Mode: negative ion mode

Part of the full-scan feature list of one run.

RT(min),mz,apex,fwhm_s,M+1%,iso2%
1.48,160.002,3.1e1,5,-,-
1.48,637.113,2.9e1,4,-,-
1.48,669.058,1.7e1,3,-,-
1.48,1088.122,1.3e1,7,-,-
1.49,869.127,1.1e1,8,-,-
1.50,698.099,2.1e1,5,-,-
1.50,388.496,1.7e1,4,-,-
1.50,356.986,1.4e1,4,-,-
1.50,135.051,1.2e1,4,-,-
1.50,225.982,7.1e0,5,-,-
1.51,456.942,3.9e1,3,-,-
1.51,1107.062,1.2e1,3,-,-
1.51,116.016,4.1e0,4,-,-
1.52,867.961,9.8e0,5,-,-
1.52,228.088,7.1e0,5,-,-
1.53,818.023,3.5e1,5,-,-
1.53,1220.019,3.2e1,3,-,-
1.53,508.894,1.2e1,5,-,-
1.54,819.007,2.3e1,12,-,-
1.54,469.987,1.7e1,3,-,-
1.54,227.014,1.2e1,5,-,-
1.54,390.633,7.9e0,5,-,-
1.55,525.951,1.4e1,5,-,-
1.55,102.947,5.1e0,4,-,-
1.56,457.977,3.6e1,4,-,-
1.56,135.970,2.7e1,6,-,-
1.56,487.948,1.3e1,9,-,-
1.56,803.991,7.9e0,4,-,-
1.56,476.912,5.3e0,4,-,-
1.56,760.998,5.1e0,6,-,-
1.56,195.032,2.5e1,10,-,-
1.56,191.016,2.0e1,6,-,-
1.56,1021.114,2.0e1,6,-,-
1.56,716.008,9.1e0,5,-,-
1.56,163.059,5.1e0,4,-,-
1.57,523.961,2.5e1,3,-,-
1.57,429.988,2.0e1,5,-,-
1.57,1221.032,1.6e1,7,-,-
1.57,428.944,1.0e1,7,-,-
1.57,357.836,1.0e1,5,-,-
1.57,103.918,8.1e0,7,-,-
1.58,553.008,1.2e1,4,-,-
1.59,788.005,1.9e1,3,-,-
1.59,617.990,1.5e1,3,-,-
1.59,539.916,7.5e0,3,-,-
1.60,111.006,2.4e1,7,-,-
1.60,508.902,1.2e1,10,-,-
1.60,566.045,1.0e1,7,-,-
1.60,241.005,1.0e1,8,-,-
1.61,632.966,2.5e1,5,-,-
1.62,399.990,1.2e1,3,-,-
1.62,739.015,8.0e0,4,-,-
1.62,619.999,7.8e0,5,-,-
1.62,122.893,6.2e0,4,-,-
1.62,247.834,3.6e1,10,-,-
1.62,210.008,2.0e1,6,-,-
1.62,488.943,1.3e1,5,-,-
1.62,468.998,1.1e1,3,-,-
1.63,1219.020,2.0e1,6,-,-
1.63,196.879,1.2e1,7,-,-
1.63,427.991,4.1e0,4,-,-
1.64,819.030,1.8e1,5,-,-
1.64,186.850,6.1e0,6,-,-
1.65,152.895,3.3e1,13,-,-
1.65,128.031,1.2e1,7,-,-
1.65,162.891,8.1e0,8,-,-
1.65,493.941,6.1e0,7,-,-
1.66,538.904,3.9e1,5,-,-
1.67,402.040,1.7e1,6,-,-
1.67,116.927,1.3e1,13,-,-
1.67,390.237,1.6e1,4,-,-
1.67,341.098,7.1e0,4,-,-
1.68,458.954,1.6e1,10,-,-
1.68,520.893,1.0e1,5,-,-
1.69,248.848,2.9e1,3,-,-
1.69,1161.033,1.7e1,3,-,-
1.69,261.005,1.0e1,6,-,-
1.69,1198.042,7.1e0,4,-,-
1.70,437.978,3.1e1,4,-,-
1.70,247.839,2.9e1,10,-,-
1.70,720.022,2.7e1,6,-,-
1.70,362.938,2.4e1,3,-,-
1.70,429.998,2.3e1,12,-,-
1.70,553.012,1.1e1,4,-,-
1.70,116.015,1.1e1,4,-,-
1.70,391.798,7.1e0,2,-,-
1.71,527.987,2.3e1,6,-,-
1.71,1174.049,1.4e1,5,-,-
1.71,296.912,7.1e0,4,-,-
1.72,161.982,3.4e1,8,-,-
1.72,789.004,1.4e1,4,-,-
1.73,1193.009,2.4e1,4,-,-
1.73,1228.017,1.7e1,4,-,-
1.73,951.838,7.1e0,4,-,-
1.73,796.974,7.1e0,3,-,-
1.73,468.998,3.6e1,4,-,-
1.73,266.882,3.1e1,3,-,-
1.73,384.915,2.6e1,6,-,-
1.73,210.004,2.2e1,4,-,-
1.73,128.930,1.9e1,4,-,-
